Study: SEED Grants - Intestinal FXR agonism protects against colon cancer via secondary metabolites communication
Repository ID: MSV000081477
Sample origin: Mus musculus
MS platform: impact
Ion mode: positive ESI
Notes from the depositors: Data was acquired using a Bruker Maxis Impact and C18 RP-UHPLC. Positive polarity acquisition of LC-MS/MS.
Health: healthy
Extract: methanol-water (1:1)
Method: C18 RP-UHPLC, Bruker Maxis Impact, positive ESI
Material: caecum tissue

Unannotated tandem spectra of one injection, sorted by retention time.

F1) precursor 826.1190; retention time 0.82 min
#ProductMz	norm. int.
188.0708	314
205.0969	60
622.0290	999
623.0326	124

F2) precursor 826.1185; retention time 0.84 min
#ProductMz	norm. int.
188.0703	301
189.0739	34
205.0972	99
622.0287	999
623.0328	133

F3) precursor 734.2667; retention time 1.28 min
#ProductMz	norm. int.
223.9944	16
238.1042	14
317.1111	19
318.2713	15
365.0729	14
369.0919	14
389.0346	17
594.9843	14
622.0380	59
631.2040	17
674.2554	19
706.2613	14
714.2878	30
734.2671	999

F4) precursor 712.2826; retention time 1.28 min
#ProductMz	norm. int.
313.1427	62
369.1360	198
426.1563	109
483.1872	72
512.2035	220
513.2234	76
523.1934	60
540.2021	562
541.1934	122
557.2267	141
622.0254	119
684.2850	126
685.2880	61
712.2858	999

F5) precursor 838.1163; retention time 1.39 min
#ProductMz	norm. int.
144.0814	187
217.0974	180
622.0307	999
623.0271	148

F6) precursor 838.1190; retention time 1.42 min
#ProductMz	norm. int.
144.0822	157
217.0995	133
622.0294	999
623.0302	138

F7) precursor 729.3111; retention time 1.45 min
#ProductMz	norm. int.
341.1451	41
369.1299	101
455.1990	37
512.2060	72
522.1910	61
540.1981	211
557.2183	56
622.0269	40
667.2746	39
684.2836	169
694.2907	42
712.2830	999
713.2879	480
714.3020	55

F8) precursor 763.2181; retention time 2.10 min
#ProductMz	norm. int.
139.9418	58
141.1138	312
175.0289	69
371.1147	48
396.0778	56
403.0463	47
410.9528	54
490.0540	53
542.5598	57
604.2256	58
608.1228	49
622.0419	50
644.0114	109
763.2192	999

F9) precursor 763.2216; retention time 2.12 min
#ProductMz	norm. int.
141.1139	136
250.1414	27
298.1333	26
356.0121	28
371.0204	24
401.0862	29
571.1046	34
604.2347	24
622.0193	73
647.1502	42
648.1666	25
657.3002	24
761.2178	54
763.2218	999

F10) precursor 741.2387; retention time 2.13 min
#ProductMz	norm. int.
242.0138	78
261.0359	64
300.0638	62
370.0903	66
398.0919	173
455.1207	87
512.1224	67
541.1561	124
569.1504	192
570.1492	108
586.1785	86
713.2400	170
724.2306	69
741.2385	999

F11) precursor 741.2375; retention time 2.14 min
#ProductMz	norm. int.
312.0520	83
340.0555	89
370.0861	101
398.0761	153
512.1337	77
541.1683	78
569.1534	257
570.1514	89
622.0299	107
713.2466	117
714.2474	81
723.2435	73
739.2373	109
741.2383	999

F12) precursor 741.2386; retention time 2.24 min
#ProductMz	norm. int.
370.0955	81
398.0912	177
415.1039	53
455.1058	78
541.1653	89
542.1638	79
568.1655	60
569.1505	439
570.1575	120
713.2412	208
714.2502	100
723.2250	63
739.2351	73
741.2369	999

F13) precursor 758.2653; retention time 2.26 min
#ProductMz	norm. int.
141.1142	86
398.0899	84
512.1326	90
569.1516	209
570.1586	70
622.0349	126
713.2466	110
723.2230	66
739.2336	128
740.2332	91
741.1717	54
741.2365	999
742.2381	499
743.2391	64

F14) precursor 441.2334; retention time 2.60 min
#ProductMz	norm. int.
116.0731	110
136.0751	80
139.0848	67
147.1155	68
185.0923	999
185.1375	68
186.0947	251
187.1127	75
229.1527	224
230.1597	75
235.0894	76
248.0932	79
278.0327	65
295.0778	70

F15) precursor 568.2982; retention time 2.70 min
#ProductMz	norm. int.
100.0768	137
155.0823	279
185.0922	481
213.0860	91
213.1231	69
225.0872	579
226.0857	73
229.1541	327
243.0978	274
244.1010	78
326.2086	331
340.1494	128
441.2322	204
568.2966	999

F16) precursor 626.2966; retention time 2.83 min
#ProductMz	norm. int.
456.9912	39
477.9876	32
478.9963	40
540.0104	36
541.0085	123
542.0037	33
559.0145	49
622.0237	44
623.0315	999
624.0344	368

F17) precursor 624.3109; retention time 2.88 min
#ProductMz	norm. int.
475.9933	32
477.9890	51
540.0061	130
558.0169	43
622.0283	999

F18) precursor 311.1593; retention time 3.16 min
#ProductMz	norm. int.
93.0490	57
95.0599	70
109.0342	45
110.0693	63
112.0223	60
121.0392	553
122.0323	48
139.0495	999
140.0509	197
164.1115	50
169.0524	58
222.1549	44
231.0932	43
311.1595	247

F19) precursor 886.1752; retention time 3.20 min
#ProductMz	norm. int.
118.0869	54
120.0811	718
219.1469	86
265.1539	999
266.1575	188
622.0293	455
623.0300	72

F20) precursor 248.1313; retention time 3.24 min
#ProductMz	norm. int.
79.0541	48
89.0044	73
90.9998	48
91.0562	62
99.0428	51
109.1003	146
114.0528	53
127.1097	123
130.0667	50
132.0789	59
159.0830	999
160.0849	147
166.1013	49
177.1408	55

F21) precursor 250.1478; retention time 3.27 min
#ProductMz	norm. int.
87.0306	65
108.0794	59
117.0687	106
122.0594	145
147.0712	62
148.0762	113
149.0829	163
159.0826	125
161.0983	249
161.1492	70
162.0935	76
175.0756	65
206.1525	999
207.1548	63

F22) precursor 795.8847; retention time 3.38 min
#ProductMz	norm. int.
201.1226	999
229.1183	801
230.1138	185
248.1268	171
284.1291	153
310.1764	155
314.1718	159
328.1850	159
330.1302	345
415.1923	139
531.2508	335
558.2368	199
657.3098	185
735.3294	175

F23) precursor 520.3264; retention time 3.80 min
#ProductMz	norm. int.
114.0565	999
165.0918	114
166.0847	155
183.1126	101
189.1303	90
201.1271	95
212.1018	91
229.1555	96
269.1220	89
317.1269	104
319.1683	146
467.2466	104
474.3259	137
520.3236	385

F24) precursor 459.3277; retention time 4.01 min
#ProductMz	norm. int.
86.0969	98
101.0726	64
130.0874	71
132.1028	38
142.1210	45
163.1137	35
187.1439	999
201.1281	41
215.1396	325
245.1872	202
246.1866	35
255.2059	48
301.2095	33
327.2289	34

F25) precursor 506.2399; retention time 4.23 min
#ProductMz	norm. int.
133.0998	40
191.1430	35
193.0720	199
198.1249	63
207.1776	35
291.1077	151
307.1060	42
308.1110	185
309.1194	427
310.1219	69
322.1282	91
438.1769	756
439.1789	204
506.2385	999

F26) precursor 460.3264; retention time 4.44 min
#ProductMz	norm. int.
86.0987	72
121.0662	65
128.1084	655
129.1122	63
139.1133	77
146.1190	85
151.1101	114
158.1170	114
174.1115	999
175.1136	207
198.1867	69
263.1176	93
392.1651	102
460.3287	76

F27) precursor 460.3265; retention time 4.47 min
#ProductMz	norm. int.
121.1019	79
128.1078	510
129.1094	74
147.1136	117
163.1505	67
174.1117	999
175.1126	115
211.1339	65
244.1936	76
263.1128	126
293.2129	76
295.2028	69
392.1729	66
443.3124	70

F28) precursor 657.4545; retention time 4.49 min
#ProductMz	norm. int.
171.1485	611
185.1650	604
187.1450	669
199.1438	700
213.1598	619
215.1381	820
227.1723	324
231.1696	308
245.1841	524
282.1815	999
296.1967	619
300.1919	298
314.2052	438
395.2632	391

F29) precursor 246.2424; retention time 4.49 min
#ProductMz	norm. int.
88.0752	83
105.0723	62
122.0682	48
125.0959	49
129.0753	56
148.0868	47
152.9850	48
159.0223	53
161.0753	55
164.8967	66
182.0341	47
183.0529	55
228.2326	116
246.2407	999

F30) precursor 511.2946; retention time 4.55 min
#ProductMz	norm. int.
120.0806	999
121.0838	91
217.1561	125
219.1489	422
220.1532	43
247.1434	190
265.1537	243
266.1585	40
267.1487	578
268.1512	105
295.1437	230
296.1457	38
394.2141	31

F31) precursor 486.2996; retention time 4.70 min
#ProductMz	norm. int.
133.1000	50
168.0795	118
173.1331	74
181.0901	113
187.1476	56
196.1114	999
197.1157	220
198.1261	108
250.1606	93
276.1748	165
290.1888	54
398.2453	127
450.2806	55
468.2878	112

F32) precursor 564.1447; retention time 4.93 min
#ProductMz	norm. int.
120.0816	20
416.2891	15
446.1218	39
495.2677	17
503.1303	25
504.1465	16
505.1311	490
505.1936	16
506.1349	153
507.1304	27
561.2977	16
561.4293	20
562.1520	59
564.1452	999

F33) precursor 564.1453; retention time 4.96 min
#ProductMz	norm. int.
156.0749	27
183.1165	20
337.0995	26
337.2468	21
388.1450	22
433.2297	22
446.1188	66
465.2387	28
505.1331	577
506.1371	174
507.1463	50
545.3517	34
562.1497	40
564.1447	999

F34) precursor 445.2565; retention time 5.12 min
#ProductMz	norm. int.
93.0724	111
107.0845	209
121.0998	97
133.0289	186
147.1183	100
157.0955	182
159.1153	131
175.1479	139
241.1911	120
255.2151	145
333.1780	129
343.1944	97
427.2453	248
445.2593	999

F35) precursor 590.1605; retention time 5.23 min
#ProductMz	norm. int.
472.1321	33
529.1544	19
531.1470	464
532.1514	146
533.1588	28
588.1624	60
590.1607	999

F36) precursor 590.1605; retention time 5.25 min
#ProductMz	norm. int.
472.1390	31
529.1516	29
531.1475	465
532.1490	177
533.1550	33
588.1670	53
590.1595	999

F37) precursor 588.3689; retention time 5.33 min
#ProductMz	norm. int.
194.0962	265
212.1054	186
222.1263	155
262.1595	289
280.1687	611
281.1731	141
484.2794	125
486.2625	266
487.2668	122
488.2812	126
501.2868	358
531.1484	999
532.1491	219
552.3442	165

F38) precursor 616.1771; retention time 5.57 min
#ProductMz	norm. int.
498.1513	35
555.1664	38
557.1636	425
558.1668	154
559.1725	27
614.1808	52
616.1758	999

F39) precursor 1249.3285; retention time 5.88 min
#ProductMz	norm. int.
120.0806	89
168.0688	79
185.1307	81
187.1077	999
188.1138	110
209.0933	151
226.1204	77
227.1031	70
228.1309	105
229.1160	73
300.1587	73
316.1510	223
485.2338	121
486.2437	99

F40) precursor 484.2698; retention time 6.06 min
#ProductMz	norm. int.
133.1017	33
134.0276	35
184.0713	38
187.1441	43
196.1118	139
197.1174	999
198.1199	106
210.1265	102
211.1342	909
212.1391	151
364.2859	78
470.2531	30
484.2676	499

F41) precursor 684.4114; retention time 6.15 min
#ProductMz	norm. int.
111.0836	28
193.0687	36
322.1309	77
323.1353	37
389.2655	28
390.1937	74
391.1992	35
486.2768	48
486.3112	30
487.2878	31
616.3519	291
617.3477	147
622.0289	106
684.4108	999

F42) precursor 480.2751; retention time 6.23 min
#ProductMz	norm. int.
130.0651	999
131.0690	198
184.0731	502
185.0751	86
328.1674	140
337.2722	107
344.1979	105
358.1792	110
368.2062	110
386.2115	181
446.2359	149
447.2350	76
464.2437	530
465.2443	116

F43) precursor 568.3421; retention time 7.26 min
#ProductMz	norm. int.
262.1561	239
314.1886	206
393.2086	195
462.2832	213
464.2553	273
480.2501	257
481.2622	512
482.2634	510
498.2634	999
499.2663	399
532.3184	205
550.3358	337
551.3335	212
568.3412	424

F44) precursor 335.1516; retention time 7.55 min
#ProductMz	norm. int.
131.0006	366
140.9839	778
153.9926	304
157.0156	369
158.9950	312
161.0117	340
167.0006	406
169.0153	310
170.9951	519
174.9906	811
185.0104	430
187.0042	293
189.0060	999
203.0187	358

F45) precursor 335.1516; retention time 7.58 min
#ProductMz	norm. int.
140.9854	460
143.0005	328
149.0109	348
151.0059	326
153.9923	318
157.0145	263
167.0000	244
169.0161	230
174.9919	644
189.0061	999
191.0033	379
203.0221	250
211.0273	245
317.1839	374

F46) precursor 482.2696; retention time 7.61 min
#ProductMz	norm. int.
189.0049	117
207.0321	121
208.0373	94
223.0633	593
224.0629	194
225.0430	999
226.0432	204
227.0278	162
281.0509	167
299.0618	630
300.0640	303
301.0614	112
302.0629	100
482.2675	461

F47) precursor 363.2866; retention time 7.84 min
#ProductMz	norm. int.
140.9861	772
142.9798	549
153.9913	323
154.9983	204
161.0099	247
163.0053	249
167.0011	435
169.0156	258
170.9944	261
181.0160	325
185.0091	312
189.0058	239
223.0271	230
363.2863	999

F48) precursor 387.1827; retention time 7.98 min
#ProductMz	norm. int.
131.0012	300
140.9847	782
153.9927	275
158.9943	281
167.0005	349
169.0158	259
170.9961	451
174.9900	615
185.0093	322
189.0043	999
191.0042	282
199.0266	235
201.0055	231
209.0101	379

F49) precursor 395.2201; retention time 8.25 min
#ProductMz	norm. int.
116.9828	151
130.9985	201
145.0184	207
148.9617	269
153.0217	150
173.0106	303
174.9894	999
176.9873	236
177.0011	225
185.0104	265
189.0056	707
190.9997	152
203.0248	169
367.1975	225

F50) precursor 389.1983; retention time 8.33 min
#ProductMz	norm. int.
140.9847	676
142.9994	376
149.0104	279
167.0020	525
168.9799	233
172.9885	244
174.9885	999
185.0084	275
186.9863	268
189.0043	905
191.0022	538
191.0379	357
203.0219	338
209.0098	229

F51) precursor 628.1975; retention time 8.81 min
#ProductMz	norm. int.
223.0635	663
225.0447	506
281.0527	193
285.0127	377
287.0033	160
299.0598	638
303.0185	188
355.0692	999
356.0699	207
357.0688	174
359.0259	244
371.0970	232
373.0732	264
429.0862	175

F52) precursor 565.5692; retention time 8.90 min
#ProductMz	norm. int.
150.0631	56
237.0351	56
281.3004	133
282.2790	832
283.2800	129
299.3022	105
309.3264	206
310.3113	999
311.3141	279
327.3277	91
385.7456	57
414.0546	54
484.5393	55
563.3651	76

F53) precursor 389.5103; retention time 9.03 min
#ProductMz	norm. int.
115.9609	45
121.0280	63
129.9932	33
149.0237	999
150.0257	65
167.0341	105
167.0703	36
170.9796	38
225.0482	38
279.2057	30
297.1256	33
353.9550	52
387.2371	46
387.2857	41

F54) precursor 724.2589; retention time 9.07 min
#ProductMz	norm. int.
667.2025	75
668.2053	34
683.2328	999
684.2321	326
685.2288	556
686.2386	97

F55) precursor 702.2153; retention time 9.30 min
#ProductMz	norm. int.
167.0568	140
223.0632	413
225.0449	231
281.0525	201
285.0063	193
299.0604	448
341.0178	166
355.0678	999
356.0685	262
359.0283	525
360.0305	210
371.1027	313
373.0849	161
429.0901	164

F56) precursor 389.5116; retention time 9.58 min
#ProductMz	norm. int.
107.0451	511
149.0204	999
190.8965	610
299.0606	465
320.0453	447
322.1363	558
332.2654	563
333.8032	505
341.2956	447
387.2424	923
387.2768	929

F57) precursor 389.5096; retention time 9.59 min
#ProductMz	norm. int.
132.9672	283
144.1261	334
149.0240	469
149.1367	351
162.9420	279
179.0804	331
185.8879	296
261.8972	289
272.8195	272
290.9307	362
299.0586	351
342.1941	314
387.2361	999
387.2770	837

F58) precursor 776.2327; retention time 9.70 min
#ProductMz	norm. int.
167.0553	207
223.0642	472
225.0435	214
281.0510	241
285.0104	325
299.0620	602
300.0597	186
341.0156	159
355.0702	999
356.0707	361
357.0593	207
359.0278	522
371.0991	272
429.0871	176

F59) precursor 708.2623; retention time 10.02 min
#ProductMz	norm. int.
315.0592	49
333.0694	49
433.1093	59
651.2089	96
653.2100	56
667.2382	999
667.7280	43
668.2371	549
668.7350	81
669.2304	567
670.2286	149
671.2183	85
685.2380	127
708.2668	41

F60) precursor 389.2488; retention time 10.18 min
#ProductMz	norm. int.
91.0485	57
105.0747	70
123.0663	83
158.0935	53
181.1191	59
233.0841	50
275.1473	55
290.1043	50
294.3052	49
331.1649	56
387.2312	138
387.2684	93
389.2507	999

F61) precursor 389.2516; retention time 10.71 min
#ProductMz	norm. int.
123.0537	49
162.0531	70
163.0576	48
209.9677	48
387.2299	298
387.2704	243
389.2492	999

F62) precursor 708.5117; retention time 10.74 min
#ProductMz	norm. int.
383.1412	53
439.1964	175
495.2647	568
496.2693	203
551.3282	999
552.3338	293
553.3331	39
607.3909	743
608.3920	387
609.3939	76
663.4539	552
664.4555	225
706.1649	40
706.4861	62

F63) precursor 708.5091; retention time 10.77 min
#ProductMz	norm. int.
99.0805	78
439.2095	165
495.2658	919
496.2704	179
497.2912	83
551.3290	645
552.3326	516
553.3317	83
607.3868	999
608.3948	445
663.4484	407
664.4575	329
706.1447	103
706.8140	115

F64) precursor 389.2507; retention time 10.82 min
#ProductMz	norm. int.
175.0368	59
178.9106	60
180.0994	63
189.0063	67
219.0673	80
229.9137	72
232.1112	55
233.0725	50
303.0024	51
305.0925	61
307.0765	65
387.2015	73
387.2385	275
389.2486	999

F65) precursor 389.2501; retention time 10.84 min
#ProductMz	norm. int.
160.0546	42
173.0978	43
176.0666	48
251.9151	49
298.2971	48
315.0041	39
329.1943	39
387.2351	186
387.2721	85
387.3668	48
389.2515	999

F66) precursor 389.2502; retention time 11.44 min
#ProductMz	norm. int.
140.0437	74
175.0350	54
215.0381	69
228.1121	78
342.1959	54
387.2376	255
387.2734	173
389.2488	999

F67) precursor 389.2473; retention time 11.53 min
#ProductMz	norm. int.
132.9875	68
137.0604	54
145.0620	49
162.9829	54
166.1631	51
169.0483	54
189.0679	58
193.0713	63
387.2337	400
387.2695	162
389.2509	999

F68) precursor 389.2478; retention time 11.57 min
#ProductMz	norm. int.
80.9482	56
148.0589	51
162.9058	48
191.0271	105
299.1576	65
328.1816	56
387.1955	74
387.2375	227
387.2762	163
389.2522	999

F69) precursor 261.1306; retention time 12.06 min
#ProductMz	norm. int.
107.0499	74
135.0667	46
143.0836	50
147.0897	52
162.0974	39
164.0688	44
164.1078	41
167.0704	52
176.0918	43
194.0708	41
205.1256	41
245.1594	93
259.1770	54
261.1309	999

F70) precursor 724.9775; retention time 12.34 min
#ProductMz	norm. int.
582.0137	88
602.0231	54
661.9430	33
663.9470	38
681.9509	77
683.9543	209
685.9492	62
701.9595	999
702.9625	168
703.9564	453
704.9593	105
711.9578	144
713.9507	44
724.9747	40

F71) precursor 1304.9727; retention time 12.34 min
#ProductMz	norm. int.
681.9602	39
683.9474	141
685.9553	68
701.9608	999
702.9615	148
703.9569	336
711.9599	66
713.9504	31
1304.9677	225

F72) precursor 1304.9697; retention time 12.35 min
#ProductMz	norm. int.
683.9510	167
685.9531	60
701.9609	999
702.9672	103
703.9598	414
704.9561	54
711.9562	94
713.9500	39
1304.9714	212

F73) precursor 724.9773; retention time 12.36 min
#ProductMz	norm. int.
582.0101	110
602.0228	91
622.0369	44
637.9439	35
663.9516	59
681.9573	146
683.9474	234
685.9496	74
701.9620	999
702.9677	149
703.9595	428
711.9568	114
713.9521	49
724.9796	52
